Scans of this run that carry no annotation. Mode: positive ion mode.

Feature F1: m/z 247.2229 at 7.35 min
	229.2151 / 1000
	230.2182 / 263
	247.2267 / 218
	121.0715 / 158
	245.2265 / 152
	154.1862 / 137
	231.2380 / 131
	149.1323 / 122
	245.1049 / 119
	119.1085 / 107
	151.1026 / 102
	160.9136 / 102
	135.0499 / 99
	231.9104 / 84
	205.9190 / 54
	240.0182 / 48
	231.9771 / 36

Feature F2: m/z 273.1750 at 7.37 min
	230.2193 / 1000
	209.0813 / 598
	248.2214 / 598
	229.2086 / 433
	201.9229 / 423
	95.0827 / 412
	260.1679 / 381
	230.9717 / 371
	267.1680 / 361
	192.9711 / 299
	240.1354 / 288
	214.9439 / 278
	151.9626 / 237
	146.1167 / 185
	237.7480 / 103

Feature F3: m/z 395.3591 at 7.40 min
	157.1065 / 1000
	377.3303 / 861
	393.2903 / 783
	145.1034 / 661
	117.0712 / 548
	160.1185 / 461
	304.1870 / 452
	173.1324 / 435
	366.1833 / 435
	329.3145 / 417
	353.3408 / 417
	184.1227 / 391
	188.8464 / 391
	297.2496 / 391
	147.1171 / 383
	176.1546 / 357
	255.2065 / 357
	311.2640 / 357

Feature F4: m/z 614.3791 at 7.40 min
	614.3848 / 1000
	611.8968 / 209
	365.1318 / 197
	612.4178 / 184
	612.4712 / 152
	387.6538 / 138
	611.4190 / 138
	199.1525 / 130
	215.1426 / 128
	317.1841 / 128
	286.7072 / 123
	549.3909 / 120
	272.1755 / 118
	273.1795 / 118
	374.1635 / 118
	595.5162 / 118
	549.3536 / 113
	507.6821 / 111

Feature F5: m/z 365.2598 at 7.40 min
	365.2644 / 1000
	171.9794 / 244
	237.9723 / 225
	287.1960 / 209
	336.3733 / 194
	340.9333 / 194
	210.1304 / 186
	298.7270 / 182
	303.2262 / 182
	323.2029 / 171
	361.1655 / 159
	305.3301 / 143
	363.2147 / 143
	363.2982 / 143
	341.2054 / 136
	330.3591 / 132
	226.7806 / 128
	317.1310 / 128

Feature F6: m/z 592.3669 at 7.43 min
	592.3747 / 1000
	590.4028 / 301
	590.3577 / 260
	526.3441 / 253
	565.1122 / 189
	589.8990 / 182
	330.3053 / 176
	365.1410 / 172
	524.5161 / 172
	233.1250 / 169
	243.1278 / 169
	564.9277 / 169
	511.3669 / 166
	526.8389 / 166
	337.1047 / 162
	246.0163 / 159
	279.9071 / 159
	589.9882 / 159

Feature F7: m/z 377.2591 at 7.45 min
	162.0294 / 1000
	195.1177 / 709
	177.1125 / 693
	356.2620 / 613
	301.0853 / 564
	282.2698 / 532
	103.9887 / 516
	375.1429 / 516
	326.1588 / 419
	135.1671 / 371
	298.0607 / 355
	375.2277 / 323
	188.0790 / 242
	335.2033 / 193
	309.1264 / 177

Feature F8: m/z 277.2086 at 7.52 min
	201.9937 / 1000
	275.1089 / 767
	187.1707 / 721
	231.0021 / 535

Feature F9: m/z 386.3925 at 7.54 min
	368.3884 / 1000
	369.3886 / 306
	277.2092 / 297
	340.4038 / 234
	281.2298 / 230
	338.3699 / 230
	368.0322 / 230
	339.3826 / 207
	278.8351 / 203
	371.2351 / 203
	150.8091 / 198
	284.7924 / 194
	304.1761 / 194
	179.1387 / 180
	257.7657 / 180
	343.2484 / 180
	351.3751 / 180
	345.2572 / 171

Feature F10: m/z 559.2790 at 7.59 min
	455.3291 / 1000
	391.2716 / 640
	375.2348 / 590
	479.4000 / 580
	130.0605 / 550
	280.8633 / 550
	440.3456 / 540
	439.4531 / 530
	99.9390 / 520
	257.1403 / 520
	160.9593 / 500
	557.0499 / 500
	557.3275 / 500
	195.0591 / 480
	149.0256 / 460
	157.0866 / 450
	283.1535 / 450
	302.2187 / 450

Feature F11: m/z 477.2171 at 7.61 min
	477.2237 / 1000
	279.0628 / 63
	313.2861 / 33
	111.1126 / 32
	212.1112 / 30
	459.3324 / 30
	351.3529 / 30
	93.0136 / 29
	327.3271 / 29
	367.1836 / 29
	469.8686 / 29
	362.2819 / 28
	195.0560 / 28
	390.1616 / 28
	415.3589 / 28
	230.9506 / 27
	439.2355 / 27
	451.2760 / 26

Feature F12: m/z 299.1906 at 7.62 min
	299.1942 / 1000
	144.9738 / 204
	135.0557 / 196
	217.1937 / 192
	206.7624 / 183
	240.2218 / 170
	234.2471 / 162
	297.1259 / 153
	121.1044 / 149
	279.1909 / 132
	132.9934 / 128
	253.2229 / 128
	295.9194 / 128
	163.1431 / 106
	297.1602 / 77
	243.0838 / 43

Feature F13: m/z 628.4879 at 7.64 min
	545.4103 / 1000
	611.4758 / 992
	546.4044 / 829
	612.4758 / 787
	177.1085 / 454
	197.2330 / 376
	616.8857 / 369
	547.8056 / 362
	265.1626 / 354
	626.3737 / 354
	201.0472 / 340
	432.1192 / 340
	494.1845 / 333
	617.3900 / 326
	626.4412 / 326
	133.0872 / 312
	145.8523 / 312
	162.0974 / 312

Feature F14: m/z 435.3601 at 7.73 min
	177.1157 / 1000
	239.1479 / 708
	221.1366 / 604
	133.0864 / 555
	369.3072 / 472
	241.2498 / 389
	151.1005 / 326
	209.0415 / 319
	127.1458 / 312
	302.2223 / 312
	245.1460 / 305
	240.1543 / 299
	105.0711 / 292
	105.8478 / 292
	347.2989 / 292
	329.3036 / 278
	145.1059 / 264
	191.1153 / 257

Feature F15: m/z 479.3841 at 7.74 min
	241.2568 / 1000
	477.3325 / 932
	283.1798 / 915
	434.8383 / 898
	177.1111 / 797
	201.8300 / 746
	415.3354 / 729
	265.1619 / 695
	363.2189 / 695
	457.1561 / 678
	329.3076 / 661
	432.1986 / 661
	330.3088 / 644
	197.2222 / 627
	219.1521 / 627
	283.1563 / 627
	286.2762 / 627
	363.4427 / 593

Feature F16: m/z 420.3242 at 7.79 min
	171.1388 / 1000
	339.2941 / 305
	172.1416 / 270
	277.0504 / 159
	406.3109 / 154
	404.3154 / 135
	242.7460 / 132
	307.1728 / 132
	109.9306 / 127
	153.1305 / 124
	159.1413 / 124
	313.2196 / 124
	340.2896 / 119
	341.9044 / 100
	381.2189 / 97
	129.0886 / 92
	133.1015 / 92
	288.1481 / 89

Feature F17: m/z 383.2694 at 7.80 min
	383.2727 / 1000
	375.2453 / 97
	381.1960 / 95
	273.2563 / 91
	365.7217 / 89
	201.1654 / 82
	155.9135 / 78
	367.3297 / 76
	313.2076 / 74
	352.7940 / 74
	376.8934 / 72
	229.8537 / 68
	270.3098 / 68
	325.2378 / 68
	343.1670 / 68
	325.1948 / 67
	381.2913 / 65
	319.1893 / 63

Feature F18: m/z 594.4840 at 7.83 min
	145.1240 / 1000
	577.4647 / 545
	325.2105 / 407
	289.2401 / 355
	147.1195 / 289
	545.9910 / 270
	279.1780 / 265
	184.1336 / 261
	324.9983 / 246
	217.1795 / 242
	574.0273 / 242
	146.1251 / 237
	319.8199 / 237
	560.3053 / 232
	345.2394 / 218
	559.4858 / 213
	592.3755 / 213
	495.3317 / 208

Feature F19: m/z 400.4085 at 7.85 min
	400.4084 / 1000
	382.3961 / 467
	203.8739 / 260
	336.3080 / 260
	120.9579 / 245
	383.4174 / 222
	352.3976 / 203
	379.9379 / 198
	108.0730 / 193
	357.1488 / 189
	145.0916 / 184
	227.1197 / 175
	369.2025 / 160
	135.0536 / 156
	357.2229 / 156
	381.4057 / 151
	398.0370 / 151
	382.7791 / 104

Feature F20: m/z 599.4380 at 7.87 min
	499.9777 / 1000
	563.4240 / 907
	109.0621 / 833
	597.4013 / 833
	145.1179 / 815
	365.1331 / 815
	297.2808 / 778
	441.2325 / 778
	502.3020 / 778
	381.2424 / 759
	256.2220 / 722
	436.2880 / 722
	461.1886 / 703
	493.9729 / 703
	597.4466 / 703
	137.0222 / 648
	595.3905 / 648
	311.2959 / 629

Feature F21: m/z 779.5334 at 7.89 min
	658.6044 / 1000
	227.9574 / 836
	323.1497 / 787
	442.2198 / 737
	695.4479 / 737
	95.0480 / 721
	437.3156 / 721
	723.4534 / 721
	776.4987 / 721
	741.9429 / 705
	214.1048 / 672
	777.4669 / 672
	277.1467 / 655
	347.2767 / 655
	418.1715 / 639
	453.3215 / 639
	762.2089 / 639
	777.5206 / 639

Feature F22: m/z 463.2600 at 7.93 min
	383.3153 / 1000
	384.3120 / 908
	325.2563 / 694
	119.0847 / 551
	441.2904 / 551
	256.9518 / 521
	385.3211 / 469
	430.7633 / 469
	461.1985 / 449
	443.3540 / 408
	463.2661 / 408
	285.1824 / 388
	331.9236 / 388
	352.4097 / 377
	320.0617 / 347
	461.3077 / 337
	303.1186 / 296
	139.9991 / 286

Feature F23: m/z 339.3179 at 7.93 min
	337.1042 / 1000
	162.9297 / 368
	135.1136 / 310
	135.0465 / 293
	194.9115 / 287
	337.1438 / 287
	174.1290 / 270
	321.3020 / 259
	337.2462 / 247
	337.1945 / 236
	153.1230 / 230
	251.2316 / 224
	171.1712 / 207
	264.1707 / 207
	323.2636 / 207
	307.2702 / 201
	282.1721 / 190
	307.7204 / 190

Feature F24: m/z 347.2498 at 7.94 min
	347.2530 / 1000
	284.7992 / 156
	281.0664 / 139
	345.2315 / 127
	306.2347 / 110
	331.6986 / 99
	296.2927 / 96
	344.9838 / 68
	315.3433 / 57
	252.0713 / 42
	301.6959 / 37

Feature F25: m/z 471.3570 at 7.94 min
	460.8393 / 1000
	402.3083 / 831
	325.6655 / 814
	391.9760 / 779
	80.9550 / 695
	469.3439 / 695
	309.2794 / 678
	468.4416 / 678
	453.3289 / 627
	468.3096 / 610
	411.3223 / 559
	443.3245 / 525
	395.3761 / 508
	405.2999 / 508
	360.2315 / 458
	468.7044 / 390
	374.9875 / 356
	374.8757 / 186

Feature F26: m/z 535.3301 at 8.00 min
	533.3852 / 1000
	532.3928 / 661
	532.3641 / 557
	532.2803 / 522
	327.2038 / 478
	339.7403 / 478
	133.0868 / 443
	393.2505 / 443
	263.1562 / 435
	500.3634 / 435
	259.2447 / 417
	90.8706 / 409
	250.1133 / 400
	381.1025 / 391
	532.8033 / 391
	240.1760 / 374
	264.1904 / 374
	517.4153 / 374

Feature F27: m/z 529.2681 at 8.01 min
	239.0915 / 1000
	176.1521 / 936
	526.3443 / 873
	526.5326 / 841
	122.9647 / 809
	239.1654 / 809
	294.9826 / 793
	449.4016 / 730
	108.0916 / 714
	409.3336 / 714
	447.7323 / 714
	250.1511 / 698
	142.9402 / 682
	479.3653 / 682
	135.9525 / 667
	219.0637 / 667
	511.3846 / 667
	485.3671 / 650

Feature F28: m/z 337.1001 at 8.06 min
	337.1050 / 1000
	233.7912 / 174
	227.8464 / 139
	137.0806 / 116
	300.8678 / 106
	121.1026 / 103
	241.2293 / 103
	300.1535 / 101
	335.2611 / 93
	134.9728 / 91
	209.1252 / 91
	227.0539 / 88
	165.1248 / 83
	100.1124 / 73
	297.7103 / 43
	303.7747 / 35
	321.3207 / 35
	170.0148 / 23

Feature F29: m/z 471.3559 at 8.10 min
	399.4200 / 1000
	177.1137 / 981
	247.9273 / 906
	463.3003 / 906
	433.3123 / 887
	228.2338 / 868
	225.2548 / 849
	456.8369 / 849
	251.0459 / 830
	218.9783 / 812
	307.1067 / 793
	404.6678 / 774
	133.0878 / 755
	350.7271 / 755
	438.2357 / 717
	239.0853 / 698
	329.2317 / 698
	188.1034 / 679

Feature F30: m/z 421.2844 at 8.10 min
	421.2871 / 1000
	405.3581 / 260
	419.2644 / 213
	419.3077 / 171
	406.3472 / 135
	398.0051 / 132
	123.1170 / 129
	299.2952 / 111
	285.1089 / 105
	351.2454 / 105
	414.9379 / 105
	127.1130 / 102
	200.1454 / 99
	171.1428 / 96
	138.0632 / 93
	419.3444 / 93
	375.7131 / 90
	189.0053 / 84

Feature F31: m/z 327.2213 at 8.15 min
	325.1958 / 1000
	325.2773 / 962
	109.0975 / 808
	124.1194 / 654
	111.1191 / 564
	322.8526 / 551
	253.2517 / 539
	167.1445 / 526
	261.1146 / 513
	265.2428 / 513
	140.1147 / 475
	287.2839 / 449
	301.0641 / 436
	113.9759 / 423
	263.2466 / 423
	292.2746 / 423
	262.1079 / 372
	223.2518 / 359

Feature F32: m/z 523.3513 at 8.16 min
	521.3433 / 1000
	479.3944 / 219
	520.7711 / 190
	316.2953 / 174
	521.2208 / 170
	107.0841 / 154
	464.8181 / 154
	498.9709 / 154
	409.2831 / 145
	512.4383 / 145
	439.6994 / 142
	140.9358 / 138
	373.9137 / 138
	497.8067 / 138
	301.1782 / 135
	189.0928 / 132
	366.4045 / 132
	448.0060 / 129

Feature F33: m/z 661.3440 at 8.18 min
	541.4078 / 1000
	659.4515 / 911
	640.6718 / 873
	557.4025 / 810
	133.0878 / 684
	424.3520 / 658
	239.0782 / 645
	621.4032 / 645
	151.0320 / 620
	284.1150 / 595
	525.1953 / 557
	456.3648 / 544
	607.4171 / 544
	350.2837 / 532
	195.0563 / 519
	196.1252 / 519
	337.2832 / 519
	381.3085 / 519

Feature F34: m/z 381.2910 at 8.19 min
	381.2965 / 1000
	315.2263 / 232
	189.1503 / 108
	97.0650 / 97
	191.0108 / 97
	365.2511 / 89
	372.4526 / 89
	118.9828 / 86
	232.1777 / 84
	178.9687 / 80
	305.2956 / 76
	360.8898 / 76
	342.2138 / 70
	106.9173 / 65
	145.0987 / 65
	139.1481 / 63
	379.2786 / 63
	150.0820 / 59

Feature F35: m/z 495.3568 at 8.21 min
	243.1490 / 1000
	249.1444 / 893
	381.2918 / 821
	403.3311 / 821
	294.9514 / 803
	478.3674 / 768
	169.1953 / 750
	367.1931 / 732
	246.9470 / 697
	493.2437 / 697
	493.4238 / 697
	382.3152 / 661
	469.9291 / 643
	226.9454 / 607
	479.3079 / 554
	92.0086 / 536
	213.1416 / 536
	374.1171 / 536

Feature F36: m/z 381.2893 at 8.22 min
	159.1010 / 1000
	364.2546 / 956
	184.9093 / 761
	315.2316 / 739
	187.8002 / 674
	379.3051 / 674
	232.8572 / 478
	378.3444 / 413
	277.0303 / 261

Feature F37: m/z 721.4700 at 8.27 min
	719.5047 / 1000
	112.0548 / 485
	395.2269 / 485
	380.3145 / 435
	418.2613 / 435
	426.2282 / 435
	276.2629 / 426
	515.3716 / 426
	385.1584 / 416
	405.2209 / 406
	527.4103 / 406
	519.0606 / 396
	700.4435 / 396
	717.4705 / 396
	379.3060 / 386
	651.3311 / 386
	661.4836 / 386
	359.1265 / 366

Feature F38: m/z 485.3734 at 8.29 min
	485.3759 / 1000
	344.3829 / 185
	483.2413 / 178
	483.3340 / 156
	131.0820 / 148
	409.3421 / 144
	306.2430 / 141
	444.9874 / 141
	445.1595 / 141
	407.3758 / 137
	281.2411 / 119
	483.3838 / 115
	416.8749 / 111
	465.3269 / 111
	227.1231 / 96
	471.3773 / 89
	355.1925 / 81
	339.1434 / 74

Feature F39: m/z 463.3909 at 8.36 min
	239.1489 / 1000
	133.0872 / 487
	240.1499 / 445
	195.1241 / 383
	376.3579 / 306
	141.1652 / 290
	133.1066 / 275
	143.0895 / 269
	314.3241 / 269
	425.3492 / 269
	89.0546 / 238
	177.1141 / 228
	214.7782 / 228
	127.1615 / 223
	270.0785 / 217
	461.3337 / 217
	313.2969 / 212
	461.3432 / 212

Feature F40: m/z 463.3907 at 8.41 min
	397.3342 / 1000
	313.3099 / 648
	239.1467 / 516
	156.1874 / 508
	177.1116 / 434
	395.3175 / 434
	297.8267 / 418
	381.2929 / 410
	393.8073 / 385
	460.8146 / 385
	221.1365 / 377
	117.0950 / 369
	133.0947 / 369
	357.3368 / 369
	461.3176 / 369
	135.0767 / 344
	240.1418 / 344
	297.9916 / 344

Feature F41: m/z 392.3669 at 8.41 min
	375.3438 / 1000
	151.0953 / 312
	376.3524 / 310
	126.9448 / 127
	225.2637 / 118
	359.2922 / 115
	133.0876 / 113
	127.1647 / 102
	328.7335 / 102
	204.0558 / 100
	136.1197 / 97
	180.2250 / 97
	169.1929 / 86
	188.7919 / 84
	313.3078 / 84
	147.1172 / 81
	331.7283 / 79
	152.1003 / 77

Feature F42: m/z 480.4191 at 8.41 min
	463.3945 / 1000
	239.1459 / 848
	464.4004 / 452
	177.1097 / 405
	104.9528 / 314
	443.3756 / 271
	478.2740 / 262
	197.1160 / 238
	126.0606 / 214
	127.1489 / 209
	478.3853 / 190
	465.4104 / 186
	480.4226 / 186
	313.3043 / 181
	353.2962 / 181
	477.3541 / 181
	243.1277 / 162
	397.3304 / 152

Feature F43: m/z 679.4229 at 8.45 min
	676.4710 / 1000
	306.9705 / 775
	677.4484 / 718
	353.3065 / 704
	676.8954 / 662
	158.0885 / 648
	237.1564 / 620
	209.1190 / 605
	465.3071 / 605
	211.0923 / 591
	398.3385 / 591
	359.2278 / 577
	359.6505 / 577
	515.9177 / 577
	530.3893 / 577
	677.8300 / 563
	555.8103 / 549
	227.8099 / 535

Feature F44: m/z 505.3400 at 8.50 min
	505.3462 / 1000
	503.3567 / 242
	503.3231 / 142
	480.3040 / 119
	448.7608 / 117
	388.8467 / 112
	303.1331 / 107
	465.3557 / 103
	502.3827 / 103
	263.2049 / 98
	414.4032 / 91
	410.0228 / 89
	464.3551 / 89
	209.1136 / 86
	463.3527 / 84
	499.9766 / 84
	503.2753 / 84
	333.2346 / 77

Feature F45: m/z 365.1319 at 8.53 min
	365.1349 / 1000
	226.9452 / 132
	194.9727 / 96
	363.2858 / 85
	158.9603 / 76
	109.0662 / 74
	363.2147 / 63
	243.1026 / 56
	298.8577 / 53
	349.0774 / 48
	140.8790 / 42
	200.1678 / 23
	347.2725 / 21
	363.2412 / 16

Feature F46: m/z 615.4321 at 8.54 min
	615.4368 / 1000
	329.2389 / 559
	208.1556 / 265
	599.3928 / 210
	233.1213 / 206
	133.1013 / 198
	257.1175 / 193
	380.2901 / 185
	483.2767 / 181
	613.4051 / 181
	612.4147 / 177
	427.3535 / 172
	256.1641 / 164
	577.4553 / 160
	349.1812 / 156
	613.5009 / 156
	262.0848 / 151
	405.4441 / 151

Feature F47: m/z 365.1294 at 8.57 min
	226.9554 / 1000
	243.0997 / 437
	220.2288 / 413
	158.9586 / 397
	315.1176 / 381
	310.0960 / 357
	363.2054 / 341
	179.2057 / 326
	285.1458 / 318
	351.9059 / 310
	110.1248 / 278
	158.8753 / 270
	363.2756 / 270
	227.9482 / 262
	297.9160 / 262
	253.9713 / 206
	363.1657 / 206
	362.1082 / 127

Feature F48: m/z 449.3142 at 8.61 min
	447.3213 / 1000
	267.2205 / 926
	381.2944 / 907
	264.9381 / 796
	444.4951 / 722
	349.2785 / 704
	447.3784 / 704
	279.8868 / 667
	411.3534 / 667
	445.4692 / 667
	226.9516 / 648
	350.0861 / 648
	433.2956 / 648
	409.3294 / 630
	177.1281 / 611
	275.1521 / 593
	447.2713 / 593
	416.2848 / 574

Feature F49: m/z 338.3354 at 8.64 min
	303.3065 / 1000
	304.3188 / 833
	177.1678 / 712
	322.3112 / 697
	330.7101 / 667
	171.1582 / 636
	205.1830 / 636
	165.0784 / 576
	310.9059 / 576
	296.2861 / 561
	241.2349 / 546
	111.1127 / 530
	114.1012 / 530
	195.1673 / 530
	232.1077 / 530
	282.2992 / 515
	212.1983 / 485
	274.1755 / 454

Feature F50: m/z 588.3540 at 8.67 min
	554.3727 / 1000
	554.8695 / 565
	555.3766 / 142
	556.8715 / 97
	377.2307 / 94
	191.1070 / 85
	584.8821 / 85
	585.3604 / 85
	585.4709 / 79
	335.1916 / 75
	566.6884 / 75
	555.8629 / 74
	153.0936 / 72
	347.2209 / 72
	449.2032 / 72
	540.3597 / 72
	563.6979 / 72
	547.7225 / 70

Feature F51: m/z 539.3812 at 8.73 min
	129.0594 / 1000
	411.3539 / 982
	535.8818 / 839
	332.9150 / 786
	496.8484 / 786
	451.3618 / 750
	283.0561 / 733
	357.3371 / 733
	533.8334 / 714
	283.2905 / 697
	537.8556 / 697
	364.7761 / 661
	511.3400 / 661
	471.3594 / 643
	189.0602 / 625
	505.8639 / 607
	536.6100 / 589
	509.1056 / 572

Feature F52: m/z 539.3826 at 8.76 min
	539.3887 / 1000
	363.2329 / 322
	245.2605 / 316
	469.3706 / 260
	309.7728 / 237
	505.3652 / 237
	537.3868 / 237
	387.4414 / 215
	478.3708 / 215
	537.3090 / 215
	506.4307 / 209
	520.4199 / 203
	520.4517 / 203
	360.3029 / 192
	173.1007 / 186
	300.2971 / 186
	323.2524 / 186
	480.7811 / 181

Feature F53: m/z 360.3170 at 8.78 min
	360.3223 / 1000
	226.9475 / 665
	158.9651 / 198
	105.0321 / 175
	246.2122 / 170
	285.9556 / 160
	358.3006 / 160
	265.1352 / 141
	177.1118 / 57

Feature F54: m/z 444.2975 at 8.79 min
	442.3651 / 1000
	311.2929 / 623
	433.8125 / 600
	121.1064 / 545
	152.1736 / 489
	379.9212 / 489
	433.3276 / 478
	434.3060 / 478
	209.2308 / 456
	429.3264 / 456
	441.3553 / 456
	398.3535 / 445
	226.9541 / 422
	264.9310 / 422
	442.3240 / 411
	312.2896 / 367
	163.1556 / 333
	420.2444 / 322

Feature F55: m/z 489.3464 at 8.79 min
	233.1147 / 1000
	443.3576 / 763
	135.1157 / 684
	191.9742 / 632
	117.9881 / 605
	352.9025 / 540
	422.7943 / 540
	228.1821 / 526
	234.1129 / 487
	323.2202 / 474
	486.3747 / 474
	487.3830 / 474
	445.3169 / 447
	487.7892 / 447
	223.1353 / 434
	353.8004 / 434
	477.2789 / 434
	487.3342 / 434

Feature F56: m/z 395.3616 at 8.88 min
	393.3071 / 1000
	159.1142 / 754
	160.1175 / 739
	275.2850 / 708
	214.1723 / 692
	262.7986 / 692
	228.1803 / 677
	226.9553 / 631
	362.1849 / 631
	163.1438 / 616
	215.7598 / 616
	147.1176 / 585
	289.2853 / 585
	325.2899 / 554
	257.0038 / 508
	262.8535 / 508
	393.2042 / 508
	370.8252 / 477

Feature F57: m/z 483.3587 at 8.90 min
	226.9464 / 1000
	281.8457 / 598
	172.1158 / 577
	219.1350 / 443
	339.2499 / 443
	481.2515 / 433
	239.1137 / 423
	481.3567 / 423
	342.2847 / 412
	341.2655 / 392
	474.6502 / 381
	163.0777 / 361
	413.2744 / 320
	415.2837 / 320
	463.3016 / 320
	108.8983 / 309
	383.2885 / 309
	129.9520 / 299

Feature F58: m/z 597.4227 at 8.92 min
	226.9564 / 1000
	451.3855 / 861
	595.0633 / 778
	326.8639 / 736
	452.3904 / 722
	550.0178 / 722
	284.2698 / 708
	579.1472 / 639
	498.9051 / 625
	563.3920 / 625
	107.9676 / 611
	387.8038 / 611
	340.3686 / 597
	437.3287 / 597
	551.9659 / 569
	233.1526 / 556
	393.3342 / 556
	595.4998 / 541

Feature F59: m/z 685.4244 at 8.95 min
	685.4330 / 1000
	682.5372 / 218
	682.6043 / 205
	343.2237 / 179
	682.4770 / 160
	683.1060 / 154
	682.9918 / 151
	399.2727 / 147
	459.3677 / 147
	242.9355 / 141
	190.1262 / 128
	289.1393 / 128
	666.1347 / 122
	683.5139 / 122
	477.3546 / 119
	667.5449 / 119
	243.2272 / 115
	487.3295 / 115

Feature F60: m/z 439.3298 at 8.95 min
	437.1702 / 1000
	397.8308 / 846
	421.3221 / 808
	369.2793 / 788
	423.3649 / 788
	222.7884 / 769
	291.9518 / 730
	419.3121 / 730
	437.2908 / 730
	270.3174 / 654
	437.3242 / 634
	437.2368 / 615
	369.1893 / 577
	372.7142 / 519
	437.3741 / 481
	433.9427 / 461
	131.0841 / 288
	309.1473 / 154

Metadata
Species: Homo sapiens
Mass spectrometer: maXis
Extract: ethanol-water (1:1)
Clinical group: healthy
Method: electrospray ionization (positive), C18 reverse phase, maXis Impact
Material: skin swab
Dataset: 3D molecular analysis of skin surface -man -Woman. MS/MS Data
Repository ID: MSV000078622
